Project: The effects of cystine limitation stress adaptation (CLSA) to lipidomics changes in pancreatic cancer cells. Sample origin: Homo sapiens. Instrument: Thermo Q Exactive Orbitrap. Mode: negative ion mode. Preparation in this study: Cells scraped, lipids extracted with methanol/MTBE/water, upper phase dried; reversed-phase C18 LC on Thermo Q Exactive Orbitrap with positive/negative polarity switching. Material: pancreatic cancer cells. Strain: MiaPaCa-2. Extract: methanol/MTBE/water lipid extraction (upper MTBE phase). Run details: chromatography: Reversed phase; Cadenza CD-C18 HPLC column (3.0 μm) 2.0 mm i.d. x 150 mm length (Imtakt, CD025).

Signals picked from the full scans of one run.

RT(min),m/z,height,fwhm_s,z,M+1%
8.28,393.2599,6.7e4,16,-,-
8.28,256.9554,6.1e4,15,-,-
8.28,383.0156,5.8e4,36,-,-
8.28,369.0364,5.5e4,81,-,-
8.28,376.1707,5.2e4,37,-,-
8.32,506.3255,1.3e5,17,-,-
8.32,186.0861,6.9e4,25,-,-
8.32,257.0670,6.9e4,20,-,-
8.32,349.0136,6.6e4,27,-,-
8.32,469.2791,6.2e4,13,-,-
8.32,451.2194,5.8e4,33,-,-
8.32,531.2071,5.7e4,27,-,-
8.32,293.1762,5.7e4,16,-,-
8.35,329.2491,1.2e5,17,-,-
8.35,505.1918,8.6e4,9,-,-
8.35,194.0830,7.3e4,27,-,-
8.35,144.0676,7.2e4,19,-,-
8.35,153.0567,6.9e4,22,-,-
8.35,362.1547,6.7e4,9,-,-
8.35,436.1469,6.0e4,28,-,-
8.35,371.0964,6.0e4,24,-,-
8.35,501.0361,5.8e4,35,-,-
8.39,352.1254,9.3e4,17,-,-
8.39,429.1389,7.2e4,70,-,-
8.39,616.2870,7.2e4,11,-,-
8.39,531.2447,7.0e4,35,-,-
8.39,257.0057,6.5e4,9,-,-
8.39,274.1379,6.0e4,52,-,-
8.39,563.2361,5.9e4,49,-,-
8.39,357.1924,5.2e4,29,-,-
8.42,498.2196,8.4e4,15,-,-
8.42,522.2200,6.5e4,15,-,-
8.42,472.8829,6.2e4,72,-,-
8.42,332.1439,6.1e4,8,-,-
8.42,348.1303,6.0e4,19,-,-
8.42,610.2752,5.9e4,17,-,-
8.42,579.3035,5.5e4,37,-,-
8.46,427.3074,2.4e5,19,1,31
8.46,387.0268,9.1e4,49,-,-
8.46,427.2862,8.4e4,19,-,-
